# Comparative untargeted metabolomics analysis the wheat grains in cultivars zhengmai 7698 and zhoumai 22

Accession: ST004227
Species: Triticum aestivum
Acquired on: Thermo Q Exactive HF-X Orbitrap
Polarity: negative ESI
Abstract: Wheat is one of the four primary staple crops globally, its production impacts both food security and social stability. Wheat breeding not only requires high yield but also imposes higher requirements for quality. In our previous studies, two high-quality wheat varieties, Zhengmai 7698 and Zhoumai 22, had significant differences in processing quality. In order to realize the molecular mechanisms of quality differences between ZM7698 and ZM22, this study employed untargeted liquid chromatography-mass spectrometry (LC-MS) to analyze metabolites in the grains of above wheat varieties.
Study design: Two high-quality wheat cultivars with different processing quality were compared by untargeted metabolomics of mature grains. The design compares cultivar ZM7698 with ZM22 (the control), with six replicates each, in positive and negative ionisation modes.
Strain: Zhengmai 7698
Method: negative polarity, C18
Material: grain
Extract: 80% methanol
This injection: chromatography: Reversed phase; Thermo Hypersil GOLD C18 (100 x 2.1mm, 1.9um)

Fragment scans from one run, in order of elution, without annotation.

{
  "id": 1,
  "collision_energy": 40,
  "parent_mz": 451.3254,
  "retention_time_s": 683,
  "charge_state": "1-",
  "data": [[451.3261, 100], [213.8469, 73], [110.9746, 39], [300.9973, 18], [178.9646, 17], [323.1731, 13], [178.9491, 9], [246.9385, 8], [337.1861, 7], [421.7453, 5]]
}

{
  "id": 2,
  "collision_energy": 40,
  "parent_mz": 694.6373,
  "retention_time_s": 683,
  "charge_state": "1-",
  "data": [[300.9878, 100], [694.6424, 58], [78.9582, 29], [349.3520, 19], [542.5345, 18], [565.7469, 17], [230.2762, 16], [389.7342, 15], [152.9967, 14]]
}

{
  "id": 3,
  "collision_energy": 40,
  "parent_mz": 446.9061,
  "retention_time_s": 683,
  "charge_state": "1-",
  "data": [[174.9554, 100], [146.9603, 48], [242.9436, 46], [310.9315, 7], [216.8550, 7], [118.9651, 4]]
}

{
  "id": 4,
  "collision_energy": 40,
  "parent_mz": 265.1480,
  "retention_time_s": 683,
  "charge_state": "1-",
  "data": [[265.1479, 100], [96.9589, 66], [214.2373, 28], [112.9858, 13], [244.9870, 8], [214.2626, 7], [216.9911, 5], [178.9936, 4], [224.9987, 3], [116.9962, 2]]
}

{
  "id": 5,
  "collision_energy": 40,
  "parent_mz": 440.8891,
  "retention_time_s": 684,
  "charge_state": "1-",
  "data": [[174.9554, 100], [304.9141, 83], [146.9603, 60], [301.0116, 14], [300.9677, 12], [127.0822, 5], [118.9656, 4], [379.7418, 4]]
}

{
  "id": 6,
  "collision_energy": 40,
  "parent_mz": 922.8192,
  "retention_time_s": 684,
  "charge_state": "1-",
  "data": [[300.9987, 100], [709.6654, 32], [265.3114, 13], [341.2698, 12]]
}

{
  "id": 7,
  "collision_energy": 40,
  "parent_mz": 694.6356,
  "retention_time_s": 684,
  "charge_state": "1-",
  "data": [[694.6348, 100], [301.0098, 76], [300.9684, 65], [349.3513, 30], [405.1430, 24], [158.9616, 23], [395.3562, 22], [168.1355, 22], [168.0884, 21], [212.2375, 21]]
}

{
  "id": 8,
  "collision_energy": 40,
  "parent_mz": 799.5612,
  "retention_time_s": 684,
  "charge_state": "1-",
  "data": [[300.9814, 100], [404.0592, 27], [193.1230, 27], [301.6903, 27], [709.3549, 25], [300.9191, 24]]
}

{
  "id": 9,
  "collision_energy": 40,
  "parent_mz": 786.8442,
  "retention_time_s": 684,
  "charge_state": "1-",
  "data": [[300.9795, 100], [605.5502, 29], [243.2123, 26], [743.2658, 23], [406.1159, 22], [549.9474, 22], [188.9931, 18]]
}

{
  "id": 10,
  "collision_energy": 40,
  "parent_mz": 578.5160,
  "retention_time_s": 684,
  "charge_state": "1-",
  "data": [[578.5241, 100], [216.1628, 32], [267.2337, 22], [102.9556, 21], [563.4104, 19], [279.2372, 15], [133.0296, 15], [334.2798, 14], [322.2798, 12], [320.2641, 10]]
}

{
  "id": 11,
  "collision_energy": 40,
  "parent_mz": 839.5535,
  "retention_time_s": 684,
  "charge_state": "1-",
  "data": [[300.9966, 100], [300.9588, 45], [350.3949, 27], [232.7654, 26]]
}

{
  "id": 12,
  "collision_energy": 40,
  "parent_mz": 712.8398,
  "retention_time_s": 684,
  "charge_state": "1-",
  "data": [[300.9786, 100], [710.4475, 29], [59.0129, 16], [79.0823, 15], [307.9204, 15]]
}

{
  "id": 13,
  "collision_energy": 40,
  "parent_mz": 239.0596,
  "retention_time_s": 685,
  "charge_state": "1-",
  "data": [[223.0282, 100], [102.9557, 15], [91.0209, 7], [74.9896, 6], [223.0049, 4], [222.9942, 3]]
}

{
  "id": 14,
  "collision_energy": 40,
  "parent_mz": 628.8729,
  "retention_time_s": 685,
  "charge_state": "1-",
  "data": [[300.9793, 100], [62.4922, 46], [146.9610, 18], [466.2588, 18], [407.5512, 16], [54.5246, 14]]
}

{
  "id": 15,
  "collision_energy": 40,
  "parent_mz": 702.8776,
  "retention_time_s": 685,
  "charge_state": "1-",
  "data": [[300.9755, 100], [57.9864, 26], [349.1483, 24], [200.2006, 23], [199.1628, 22], [189.9955, 22], [80.0625, 22]]
}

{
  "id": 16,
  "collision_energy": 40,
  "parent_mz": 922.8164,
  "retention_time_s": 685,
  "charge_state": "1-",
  "data": [[300.9945, 100], [711.5093, 35], [300.9624, 19], [189.7711, 16]]
}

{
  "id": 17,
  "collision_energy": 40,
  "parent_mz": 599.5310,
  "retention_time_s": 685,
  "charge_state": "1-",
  "data": [[216.2126, 100], [216.1857, 94], [283.2688, 62], [301.0042, 58], [152.9958, 55], [78.9585, 45], [241.0137, 39], [349.1538, 25], [416.2864, 24], [155.9939, 24]]
}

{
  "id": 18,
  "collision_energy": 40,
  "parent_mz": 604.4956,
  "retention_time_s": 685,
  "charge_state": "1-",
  "data": [[300.9707, 100], [479.6561, 58], [114.9456, 52], [301.0090, 45]]
}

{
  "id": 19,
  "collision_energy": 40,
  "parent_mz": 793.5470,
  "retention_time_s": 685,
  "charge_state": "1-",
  "data": [[301.0024, 100], [279.2350, 39], [709.4484, 31], [153.0406, 18], [455.7752, 16], [98.1184, 15]]
}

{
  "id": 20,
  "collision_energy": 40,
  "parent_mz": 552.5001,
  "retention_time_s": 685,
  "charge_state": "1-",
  "data": [[552.5005, 100], [300.9796, 43], [298.2797, 18], [310.2799, 17], [255.2363, 15], [296.2642, 14], [254.2524, 11], [298.2415, 9], [430.8347, 8], [160.8645, 7]]
}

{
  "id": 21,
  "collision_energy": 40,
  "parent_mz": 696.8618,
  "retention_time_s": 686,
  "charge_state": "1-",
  "data": [[301.0137, 100], [300.9692, 99], [78.9584, 90], [279.2365, 75], [152.9965, 67], [280.2365, 54], [416.2324, 40], [490.9567, 33], [483.7394, 33], [237.1402, 32]]
}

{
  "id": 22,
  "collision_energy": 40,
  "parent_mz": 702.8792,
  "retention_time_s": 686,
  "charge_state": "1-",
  "data": [[213.9841, 100], [300.9811, 24], [188.1313, 6], [192.8221, 6], [80.0231, 6], [512.6873, 6], [65.0588, 6], [211.0771, 6], [140.0112, 5]]
}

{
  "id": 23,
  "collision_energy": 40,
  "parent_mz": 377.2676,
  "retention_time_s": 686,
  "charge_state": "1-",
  "data": [[309.2802, 100], [377.2681, 76], [215.1742, 31], [104.9528, 24], [110.9746, 21], [240.9323, 17], [301.0001, 11], [215.1991, 9], [308.9133, 9], [146.9616, 9]]
}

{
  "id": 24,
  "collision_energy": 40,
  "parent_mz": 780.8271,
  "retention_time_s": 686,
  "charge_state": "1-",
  "data": [[301.0097, 100], [300.9677, 91], [171.8100, 35], [271.9063, 33], [198.1969, 33], [263.2047, 31]]
}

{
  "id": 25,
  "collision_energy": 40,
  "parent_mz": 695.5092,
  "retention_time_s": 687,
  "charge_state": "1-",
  "data": [[279.2329, 100], [301.0014, 53], [152.9954, 48], [78.9578, 46], [415.2318, 32], [433.2426, 11], [588.6630, 10], [412.6969, 9], [166.0472, 8], [103.0454, 8]]
}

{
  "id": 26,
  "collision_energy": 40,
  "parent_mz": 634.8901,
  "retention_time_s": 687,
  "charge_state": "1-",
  "data": [[300.9690, 100], [301.0134, 99], [159.0565, 26], [539.5328, 23], [92.1130, 21], [415.3750, 19]]
}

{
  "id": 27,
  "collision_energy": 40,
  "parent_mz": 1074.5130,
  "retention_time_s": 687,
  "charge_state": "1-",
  "data": [[300.9965, 100], [300.9361, 30], [711.9517, 25], [127.1085, 22], [755.0125, 20], [331.9471, 18], [301.0635, 17], [104.1075, 16]]
}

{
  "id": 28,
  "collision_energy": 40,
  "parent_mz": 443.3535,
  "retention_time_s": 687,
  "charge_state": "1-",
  "data": [[443.3540, 100], [123.0441, 85], [102.9558, 28], [300.9824, 26], [81.0334, 23], [174.9556, 14], [306.9149, 13], [146.9623, 9], [238.9362, 9], [176.9613, 6]]
}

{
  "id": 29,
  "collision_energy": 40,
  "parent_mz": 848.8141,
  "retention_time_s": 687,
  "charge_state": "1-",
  "data": [[214.5609, 100], [214.5350, 46], [300.9996, 33], [62.4185, 21], [284.8185, 12], [705.1568, 11], [105.8009, 11], [132.7192, 10], [72.6111, 10], [131.5221, 10]]
}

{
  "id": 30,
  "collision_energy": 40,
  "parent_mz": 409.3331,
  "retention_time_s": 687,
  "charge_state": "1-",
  "data": [[363.3635, 100], [365.3425, 63], [158.9790, 20], [300.9981, 16], [278.9169, 15], [152.9958, 10], [272.9587, 9], [148.9563, 7], [130.9832, 7], [146.9621, 5]]
}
